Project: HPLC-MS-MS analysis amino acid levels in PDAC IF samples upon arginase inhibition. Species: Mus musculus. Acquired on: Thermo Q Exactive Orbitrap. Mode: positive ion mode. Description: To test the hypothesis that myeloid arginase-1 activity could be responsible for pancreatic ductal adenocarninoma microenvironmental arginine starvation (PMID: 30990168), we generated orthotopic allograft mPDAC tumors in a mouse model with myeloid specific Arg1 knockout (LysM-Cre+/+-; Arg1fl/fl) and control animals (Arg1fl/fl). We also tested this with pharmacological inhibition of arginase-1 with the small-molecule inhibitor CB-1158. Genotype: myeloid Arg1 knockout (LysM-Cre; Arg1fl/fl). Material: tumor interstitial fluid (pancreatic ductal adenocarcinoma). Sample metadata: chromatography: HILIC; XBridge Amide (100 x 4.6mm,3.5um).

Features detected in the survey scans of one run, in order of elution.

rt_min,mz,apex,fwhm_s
12.54,139.123,4.7e4,60
12.54,169.097,2.9e4,21
12.54,284.233,2.5e4,67
12.56,325.160,8.9e4,30
12.56,141.114,3.5e4,11
12.56,140.089,2.8e4,21
12.64,81.045,7.8e5,40
12.71,193.155,6.9e4,17
12.82,142.948,5.3e4,97
12.82,355.011,2.7e4,55
12.84,140.143,2.8e4,54
12.89,251.199,3.3e4,55
12.92,123.055,6.9e5,18
12.92,158.173,1.8e5,54
12.94,175.144,7.6e5,31
13.05,298.187,7.4e4,22
13.10,81.045,7.7e5,20
13.12,166.051,2.4e4,72
13.15,159.149,6.6e4,42
13.15,210.196,4.4e4,108
13.17,123.055,5.9e5,16
13.17,119.118,3.1e4,28
13.28,74.060,6.5e5,89
13.33,367.093,2.4e4,84
13.35,206.152,1.5e5,26
13.38,117.113,1.6e5,106
13.41,123.055,6.3e5,14
13.41,155.087,7.7e4,88
13.77,140.103,2.6e4,51
13.84,122.082,6.7e5,70
13.97,123.055,5.7e5,11
14.00,74.060,6.9e5,45
14.00,74.096,6.1e5,95
14.05,372.347,4.4e4,37
14.08,346.331,2.9e5,36
14.18,123.055,6.0e5,20
14.20,74.060,7.0e5,11
